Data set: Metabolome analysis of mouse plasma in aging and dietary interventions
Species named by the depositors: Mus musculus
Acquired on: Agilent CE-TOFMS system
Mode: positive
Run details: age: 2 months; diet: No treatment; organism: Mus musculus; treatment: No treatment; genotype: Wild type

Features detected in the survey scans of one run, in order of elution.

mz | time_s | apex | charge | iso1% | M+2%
129.033 | 1586 | 9.6e3 | - | - | -
66.662 | 1586 | 4.3e3 | - | - | -
55.037 | 1586 | 1.0e4 | - | - | -
66.827 | 1586 | 3.5e3 | - | - | -
197.229 | 1586 | 2.5e3 | - | - | -
67.384 | 1586 | 2.4e3 | - | - | -
413.323 | 1588 | 3.7e3 | - | - | -
68.998 | 1590 | 5.7e3 | - | - | -
311.254 | 1591 | 4.6e3 | - | - | -
67.417 | 1591 | 2.4e3 | - | - | -
487.365 | 1592 | 3.0e3 | - | - | -
101.012 | 1592 | 2.8e3 | - | - | -
83.149 | 1592 | 2.9e3 | - | - | -
165.014 | 1592 | 2.9e3 | - | - | -
65.855 | 1593 | 1.1e4 | - | - | -
66.281 | 1593 | 7.1e3 | - | - | -
66.822 | 1594 | 3.4e3 | - | - | -
297.238 | 1594 | 2.4e3 | - | - | -
116.996 | 1596 | 5.7e3 | - | - | -
66.352 | 1596 | 6.5e3 | - | - | -
107.069 | 1597 | 3.4e3 | - | - | -
182.032 | 1597 | 2.9e3 | - | - | -
67.332 | 1597 | 2.7e3 | - | - | -
68.021 | 1598 | 4.1e3 | - | - | -
67.399 | 1598 | 2.4e3 | - | - | -
51.105 | 1598 | 2.2e3 | - | - | -
107.072 | 1600 | 3.3e3 | - | - | -
385.298 | 1601 | 2.5e3 | - | - | -
67.342 | 1602 | 2.7e3 | - | - | -
182.038 | 1602 | 2.7e3 | - | - | -
311.260 | 1602 | 4.2e3 | - | - | -
87.081 | 1603 | 2.6e3 | - | - | -
487.358 | 1604 | 3.3e3 | - | - | -
66.784 | 1607 | 4.0e3 | - | - | -
182.032 | 1608 | 2.8e3 | - | - | -
83.149 | 1608 | 2.6e3 | - | - | -
66.813 | 1608 | 3.7e3 | - | - | -
164.984 | 1608 | 2.4e3 | - | - | -
93.050 | 1609 | 3.7e3 | - | - | -
162.995 | 1610 | 3.8e3 | - | - | -
67.389 | 1610 | 2.4e3 | - | - | -
267.228 | 1610 | 2.4e3 | - | - | -
101.011 | 1611 | 2.7e3 | - | - | -
385.290 | 1612 | 2.4e3 | - | - | -
66.230 | 1613 | 8.3e3 | - | - | -
67.247 | 1613 | 2.7e3 | - | - | -
267.234 | 1613 | 2.3e3 | - | - | -
311.253 | 1614 | 4.8e3 | - | - | -
68.076 | 1615 | 2.6e3 | - | - | -
51.106 | 1616 | 2.3e3 | - | - | -
66.437 | 1617 | 5.4e3 | - | - | -
162.990 | 1617 | 3.6e3 | - | - | -
66.983 | 1617 | 3.1e3 | - | - | -
66.352 | 1618 | 6.1e3 | - | - | -
66.832 | 1618 | 3.6e3 | - | - | -
67.162 | 1618 | 3.3e3 | - | - | -
66.860 | 1619 | 3.4e3 | - | - | -
125.039 | 1619 | 2.9e3 | - | - | -
129.033 | 1620 | 9.9e3 | - | - | -
107.072 | 1620 | 3.7e3 | - | - | -
487.365 | 1622 | 2.9e3 | - | - | -
116.986 | 1622 | 4.7e3 | - | - | -
93.053 | 1622 | 3.6e3 | - | - | -
182.037 | 1623 | 2.8e3 | - | - | -
68.067 | 1624 | 2.6e3 | - | - | -
83.149 | 1624 | 2.6e3 | - | - | -
223.108 | 1624 | 2.2e3 | - | - | -
67.261 | 1626 | 2.7e3 | - | - | -
66.024 | 1626 | 9.2e3 | - | - | -
66.902 | 1626 | 3.3e3 | - | - | -
64.979 | 1626 | 2.6e3 | - | - | -
67.484 | 1628 | 2.3e3 | - | - | -
67.450 | 1628 | 2.5e3 | - | - | -
68.023 | 1630 | 4.0e3 | - | - | -
129.033 | 1631 | 1.0e4 | - | - | -
66.356 | 1631 | 6.3e3 | - | - | -
93.050 | 1632 | 3.6e3 | - | - | -
182.037 | 1632 | 2.8e3 | - | - | -
67.370 | 1632 | 2.4e3 | - | - | -
64.018 | 1633 | 3.0e3 | - | - | -
162.995 | 1634 | 3.6e3 | - | - | -
487.365 | 1634 | 3.1e3 | - | - | -
297.245 | 1635 | 2.7e3 | - | - | -
65.817 | 1636 | 1.2e4 | - | - | -
55.037 | 1636 | 1.1e4 | - | - | -
116.996 | 1636 | 5.0e3 | - | - | -
385.297 | 1637 | 2.3e3 | - | - | -
97.202 | 1637 | 2.2e3 | - | - | -
487.357 | 1638 | 2.8e3 | - | - | -
68.067 | 1638 | 2.4e3 | - | - | -
162.990 | 1639 | 3.3e3 | - | - | -
66.469 | 1640 | 5.1e3 | - | - | -
385.290 | 1640 | 2.5e3 | - | - | -
67.337 | 1640 | 2.6e3 | - | - | -
65.967 | 1642 | 9.2e3 | - | - | -
66.258 | 1642 | 7.6e3 | - | - | -
311.253 | 1643 | 4.9e3 | - | - | -
182.032 | 1644 | 3.0e3 | - | - | -
67.285 | 1644 | 2.6e3 | - | - | -
116.996 | 1644 | 5.2e3 | - | - | -
162.995 | 1644 | 3.8e3 | - | - | -
83.149 | 1644 | 2.6e3 | - | - | -
101.009 | 1644 | 2.4e3 | - | - | -
165.008 | 1646 | 2.5e3 | - | - | -
66.672 | 1646 | 4.3e3 | - | - | -
93.050 | 1648 | 3.7e3 | - | - | -
87.081 | 1649 | 2.6e3 | - | - | -
251.073 | 1650 | 2.9e3 | - | - | -
153.035 | 1650 | 7.6e3 | - | - | -
66.160 | 1651 | 1.2e4 | - | - | -
66.860 | 1651 | 3.5e3 | - | - | -
129.029 | 1653 | 9.3e3 | - | - | -
66.983 | 1653 | 3.4e3 | - | - | -
65.986 | 1654 | 8.9e3 | - | - | -
68.022 | 1655 | 3.9e3 | - | - | -
101.013 | 1656 | 2.7e3 | - | - | -
64.956 | 1656 | 2.3e3 | - | - | -
311.260 | 1657 | 4.1e3 | - | - | -
413.322 | 1657 | 3.5e3 | - | - | -
165.015 | 1657 | 2.4e3 | - | - | -
223.107 | 1658 | 2.3e3 | - | - | -
203.078 | 1658 | 2.7e3 | - | - | -
137.032 | 1660 | 2.3e3 | - | - | -
66.413 | 1662 | 5.8e3 | - | - | -
93.052 | 1662 | 3.6e3 | - | - | -
165.008 | 1664 | 2.8e3 | - | - | -
64.022 | 1664 | 2.7e3 | - | - | -
66.992 | 1664 | 2.9e3 | - | - | -
68.018 | 1668 | 3.8e3 | - | - | -
97.171 | 1668 | 6.0e3 | - | - | -
97.202 | 1668 | 3.9e3 | - | - | -
297.238 | 1668 | 2.5e3 | - | - | -
162.990 | 1669 | 4.3e3 | - | - | -
101.009 | 1669 | 2.7e3 | - | - | -
84.962 | 1670 | 3.3e3 | - | - | -
67.219 | 1670 | 2.9e3 | - | - | -
67.266 | 1670 | 2.8e3 | - | - | -
67.190 | 1671 | 3.2e3 | - | - | -
65.874 | 1672 | 1.1e4 | - | - | -
66.761 | 1672 | 3.9e3 | - | - | -
73.064 | 1672 | 6.6e3 | - | - | -
67.162 | 1673 | 3.2e3 | - | - | -
152.130 | 1674 | 3.3e3 | - | - | -
64.979 | 1674 | 2.6e3 | - | - | -
65.925 | 1674 | 1.0e4 | - | - | -
66.540 | 1674 | 4.8e3 | - | - | -
65.963 | 1675 | 9.3e3 | - | - | -
66.230 | 1675 | 8.4e3 | - | - | -
355.280 | 1676 | 6.3e3 | - | - | -
311.254 | 1676 | 4.8e3 | - | - | -
137.032 | 1676 | 2.5e3 | - | - | -
101.013 | 1676 | 2.4e3 | - | - | -
413.322 | 1677 | 3.3e3 | - | - | -
116.996 | 1678 | 5.3e3 | - | - | -
67.181 | 1678 | 3.4e3 | - | - | -
182.037 | 1678 | 2.9e3 | - | - | -
83.149 | 1679 | 2.6e3 | - | - | -
165.008 | 1679 | 2.6e3 | - | - | -
66.775 | 1681 | 3.9e3 | - | - | -
65.874 | 1682 | 1.1e4 | - | - | -
55.037 | 1682 | 1.0e4 | - | - | -
66.799 | 1682 | 3.7e3 | - | - | -
97.173 | 1682 | 3.6e3 | - | - | -
68.071 | 1682 | 2.5e3 | - | - | -
197.229 | 1682 | 2.3e3 | - | - | -
487.357 | 1683 | 2.9e3 | - | - | -
355.286 | 1684 | 5.5e3 | - | - | -
67.257 | 1684 | 2.8e3 | - | - | -
101.009 | 1684 | 2.6e3 | - | - | -
68.021 | 1684 | 3.8e3 | - | - | -
66.907 | 1684 | 3.3e3 | - | - | -
487.365 | 1684 | 3.1e3 | - | - | -
297.244 | 1684 | 2.7e3 | - | - | -
67.417 | 1684 | 2.5e3 | - | - | -
67.025 | 1686 | 3.2e3 | - | - | -
66.024 | 1686 | 8.9e3 | - | - | -
311.260 | 1686 | 4.2e3 | - | - | -
67.011 | 1686 | 3.2e3 | - | - | -
165.015 | 1686 | 2.6e3 | - | - | -
66.804 | 1687 | 3.8e3 | - | - | -
129.033 | 1688 | 1.0e4 | - | - | -
66.997 | 1688 | 2.9e3 | - | - | -
67.380 | 1688 | 2.5e3 | - | - | -
385.297 | 1688 | 2.3e3 | - | - | -
93.053 | 1689 | 3.4e3 | - | - | -
116.996 | 1690 | 5.3e3 | - | - | -
66.738 | 1690 | 3.9e3 | - | - | -
162.995 | 1690 | 3.5e3 | - | - | -
101.012 | 1690 | 2.8e3 | - | - | -
66.286 | 1691 | 7.1e3 | - | - | -
68.019 | 1691 | 3.8e3 | - | - | -
65.822 | 1692 | 1.1e4 | - | - | -
421.353 | 1692 | 2.3e3 | 1 | 31 | -
67.342 | 1694 | 2.5e3 | - | - | -
97.202 | 1694 | 2.3e3 | - | - | -
182.032 | 1694 | 3.1e3 | - | - | -
93.049 | 1695 | 3.5e3 | - | - | -
162.990 | 1696 | 3.7e3 | - | - | -
66.455 | 1696 | 5.6e3 | - | - | -
223.102 | 1696 | 2.3e3 | - | - | -
66.024 | 1697 | 8.6e3 | - | - | -
311.254 | 1697 | 4.7e3 | - | - | -
97.171 | 1697 | 3.6e3 | - | - | -
355.280 | 1698 | 5.9e3 | - | - | -
64.018 | 1698 | 2.8e3 | - | - | -
182.037 | 1698 | 3.2e3 | - | - | -
66.982 | 1699 | 3.2e3 | - | - | -
67.021 | 1700 | 3.1e3 | - | - | -
223.107 | 1700 | 2.4e3 | - | - | -
67.408 | 1700 | 2.4e3 | - | - | -
183.215 | 1700 | 2.7e3 | - | - | -
67.209 | 1701 | 3.0e3 | - | - | -
182.032 | 1702 | 3.2e3 | - | - | -
165.015 | 1702 | 2.9e3 | - | - | -
487.362 | 1702 | 3.1e3 | - | - | -
125.039 | 1702 | 2.7e3 | - | - | -
66.531 | 1704 | 4.9e3 | - | - | -
66.653 | 1704 | 4.3e3 | - | - | -
164.984 | 1704 | 2.3e3 | - | - | -
66.028 | 1704 | 8.5e3 | - | - | -
66.860 | 1704 | 3.6e3 | - | - | -
68.072 | 1705 | 2.7e3 | - | - | -
201.117 | 1706 | 2.2e3 | - | - | -
87.080 | 1706 | 2.7e3 | - | - | -
66.700 | 1707 | 4.0e3 | - | - | -
385.290 | 1707 | 2.4e3 | - | - | -
182.033 | 1708 | 2.6e3 | - | - | -
66.160 | 1708 | 1.2e4 | - | - | -
413.330 | 1708 | 3.0e3 | - | - | -
97.173 | 1709 | 3.8e3 | - | - | -
101.009 | 1709 | 2.4e3 | - | - | -
129.032 | 1710 | 9.6e3 | - | - | -
107.072 | 1710 | 3.9e3 | - | - | -
64.980 | 1710 | 2.6e3 | - | - | -
183.211 | 1710 | 2.3e3 | - | - | -
64.798 | 1710 | 2.2e3 | - | - | -
66.507 | 1711 | 5.0e3 | - | - | -
67.389 | 1711 | 2.3e3 | - | - | -
87.084 | 1712 | 2.7e3 | - | - | -
203.083 | 1712 | 2.4e3 | - | - | -
66.615 | 1713 | 4.6e3 | - | - | -
162.995 | 1713 | 3.8e3 | - | - | -
385.297 | 1713 | 2.5e3 | - | - | -
65.827 | 1714 | 1.1e4 | - | - | -
66.799 | 1716 | 3.6e3 | - | - | -
116.986 | 1716 | 4.1e3 | - | - | -
55.037 | 1717 | 1.1e4 | - | - | -
93.053 | 1717 | 3.4e3 | - | - | -
107.072 | 1718 | 3.1e3 | - | - | -
66.024 | 1718 | 8.6e3 | - | - | -
66.234 | 1718 | 8.1e3 | - | - | -
66.277 | 1720 | 7.0e3 | - | - | -
413.322 | 1720 | 3.6e3 | - | - | -
311.260 | 1720 | 4.3e3 | - | - | -
125.043 | 1720 | 2.4e3 | - | - | -
64.019 | 1721 | 3.0e3 | - | - | -
68.020 | 1722 | 4.3e3 | - | - | -
66.723 | 1722 | 3.9e3 | - | - | -
66.019 | 1724 | 8.7e3 | - | - | -
66.483 | 1724 | 5.5e3 | - | - | -
83.149 | 1724 | 2.6e3 | - | - | -
165.014 | 1724 | 2.4e3 | - | - | -
66.705 | 1726 | 4.2e3 | - | - | -
65.996 | 1728 | 8.6e3 | - | - | -
385.297 | 1728 | 2.2e3 | 1 | 29 | -
153.035 | 1729 | 7.2e3 | - | - | -
197.229 | 1729 | 2.4e3 | - | - | -
311.254 | 1731 | 4.3e3 | - | - | -
125.039 | 1731 | 3.1e3 | - | - | -
67.398 | 1731 | 2.4e3 | - | - | -
66.404 | 1732 | 5.8e3 | - | - | -
116.986 | 1732 | 4.2e3 | - | - | -
487.365 | 1732 | 2.7e3 | - | - | -
66.300 | 1732 | 7.0e3 | - | - | -
67.228 | 1733 | 2.9e3 | - | - | -
64.975 | 1733 | 2.4e3 | - | - | -
67.200 | 1734 | 3.1e3 | - | - | -
66.230 | 1735 | 7.9e3 | - | - | -
66.253 | 1736 | 7.5e3 | - | - | -
65.939 | 1737 | 9.6e3 | - | - | -
66.544 | 1738 | 5.0e3 | - | - | -
129.029 | 1738 | 9.6e3 | - | - | -
101.009 | 1738 | 2.9e3 | - | - | -
67.342 | 1739 | 2.5e3 | - | - | -
116.996 | 1740 | 4.6e3 | - | - | -
182.038 | 1740 | 2.6e3 | - | - | -
67.299 | 1740 | 2.6e3 | - | - | -
67.465 | 1740 | 2.3e3 | - | - | -
67.219 | 1740 | 2.8e3 | - | - | -
64.022 | 1740 | 2.8e3 | - | - | -
385.297 | 1741 | 2.3e3 | - | - | -
165.014 | 1742 | 2.7e3 | - | - | -
97.202 | 1743 | 2.4e3 | - | - | -
311.254 | 1744 | 4.6e3 | - | - | -
297.245 | 1744 | 2.6e3 | - | - | -
66.799 | 1744 | 3.8e3 | - | - | -
55.037 | 1745 | 1.0e4 | - | - | -
107.069 | 1745 | 3.6e3 | - | - | -
68.076 | 1745 | 2.5e3 | - | - | -
66.700 | 1746 | 4.3e3 | - | - | -
66.028 | 1747 | 8.5e3 | - | - | -
182.032 | 1747 | 2.8e3 | - | - | -
101.012 | 1748 | 2.6e3 | - | - | -
165.008 | 1748 | 2.6e3 | - | - | -
385.290 | 1750 | 2.5e3 | - | - | -
66.296 | 1752 | 7.4e3 | - | - | -
355.280 | 1754 | 6.1e3 | - | - | -
487.358 | 1754 | 3.0e3 | - | - | -
129.033 | 1755 | 9.7e3 | - | - | -
66.493 | 1755 | 5.6e3 | - | - | -
311.260 | 1755 | 4.3e3 | - | - | -
87.080 | 1755 | 2.6e3 | - | - | -
64.018 | 1756 | 2.9e3 | - | - | -
97.171 | 1756 | 4.3e3 | - | - | -
83.149 | 1757 | 2.7e3 | - | - | -
93.053 | 1758 | 3.3e3 | - | - | -
65.972 | 1760 | 9.0e3 | - | - | -
67.200 | 1760 | 2.9e3 | - | - | -
65.944 | 1761 | 9.5e3 | - | - | -
66.399 | 1762 | 5.6e3 | - | - | -
66.479 | 1762 | 5.2e3 | - | - | -
64.979 | 1762 | 2.7e3 | - | - | -
443.334 | 1762 | 4.7e3 | - | - | -
93.049 | 1763 | 3.3e3 | - | - | -
162.990 | 1764 | 4.1e3 | - | - | -
135.028 | 1764 | 3.6e3 | - | - | -
101.009 | 1764 | 2.8e3 | - | - | -
66.455 | 1764 | 5.5e3 | - | - | -
107.072 | 1764 | 3.8e3 | - | - | -
122.059 | 1767 | 2.3e3 | - | - | -
65.822 | 1768 | 1.1e4 | - | - | -
165.015 | 1768 | 2.8e3 | - | - | -
116.996 | 1769 | 6.0e3 | - | - | -
487.366 | 1769 | 3.0e3 | - | - | -
165.008 | 1769 | 2.9e3 | - | - | -
66.709 | 1770 | 4.2e3 | - | - | -
67.218 | 1770 | 2.8e3 | - | - | -
355.281 | 1770 | 5.5e3 | - | - | -
55.037 | 1771 | 9.9e3 | - | - | -
182.038 | 1771 | 2.8e3 | - | - | -
162.990 | 1772 | 4.5e3 | - | - | -
68.071 | 1772 | 2.4e3 | - | - | -
162.995 | 1772 | 3.9e3 | - | - | -
67.465 | 1772 | 2.3e3 | - | - | -
67.446 | 1772 | 2.3e3 | - | - | -
125.043 | 1773 | 2.3e3 | - | - | -
66.024 | 1774 | 8.7e3 | - | - | -
67.257 | 1775 | 2.8e3 | - | - | -
97.202 | 1775 | 2.5e3 | - | - | -
385.297 | 1776 | 2.4e3 | - | - | -
68.021 | 1776 | 4.0e3 | - | - | -
267.234 | 1778 | 2.2e3 | - | - | -
65.869 | 1779 | 1.1e4 | - | - | -
413.330 | 1779 | 3.0e3 | - | - | -
158.089 | 1780 | 3.3e3 | - | - | -
87.081 | 1780 | 2.9e3 | - | - | -
66.356 | 1783 | 6.2e3 | - | - | -
182.033 | 1784 | 3.0e3 | - | - | -
106.087 | 1786 | 2.5e3 | - | - | -
51.106 | 1786 | 2.4e3 | - | - | -
311.260 | 1786 | 4.3e3 | - | - | -
93.053 | 1788 | 3.3e3 | - | - | -
67.021 | 1788 | 3.2e3 | - | - | -
66.738 | 1789 | 4.1e3 | - | - | -
162.995 | 1790 | 3.9e3 | - | - | -
66.766 | 1790 | 3.7e3 | - | - | -
67.209 | 1790 | 3.0e3 | - | - | -
165.008 | 1791 | 2.4e3 | - | - | -
116.996 | 1792 | 5.2e3 | - | - | -
385.297 | 1792 | 2.2e3 | - | - | -
101.009 | 1793 | 2.3e3 | - | - | -
183.210 | 1793 | 2.2e3 | - | - | -
66.281 | 1794 | 7.3e3 | - | - | -
66.992 | 1795 | 3.3e3 | - | - | -
165.015 | 1795 | 2.9e3 | - | - | -
83.149 | 1796 | 2.6e3 | - | - | -
101.013 | 1796 | 2.5e3 | - | - | -
203.083 | 1796 | 2.4e3 | - | - | -
66.342 | 1797 | 6.6e3 | - | - | -
311.254 | 1797 | 4.3e3 | - | - | -
66.709 | 1797 | 4.1e3 | - | - | -
182.032 | 1798 | 2.8e3 | - | - | -
223.108 | 1798 | 2.6e3 | - | - | -
67.332 | 1798 | 2.4e3 | - | - | -
66.474 | 1799 | 5.5e3 | - | - | -
487.366 | 1799 | 2.7e3 | 1 | 39 | -
84.077 | 1799 | 2.3e3 | - | - | -
66.719 | 1801 | 4.1e3 | - | - | -
101.009 | 1801 | 2.3e3 | - | - | -
183.211 | 1802 | 2.2e3 | - | - | -
162.990 | 1803 | 4.1e3 | - | - | -
93.050 | 1803 | 3.7e3 | - | - | -
68.076 | 1803 | 2.5e3 | - | - | -
385.297 | 1803 | 2.5e3 | - | - | -
65.864 | 1804 | 1.1e4 | - | - | -
355.287 | 1804 | 5.4e3 | - | - | -
67.427 | 1804 | 2.4e3 | - | - | -
67.456 | 1804 | 2.3e3 | - | - | -
55.037 | 1804 | 1.0e4 | - | - | -
487.357 | 1804 | 3.0e3 | - | - | -
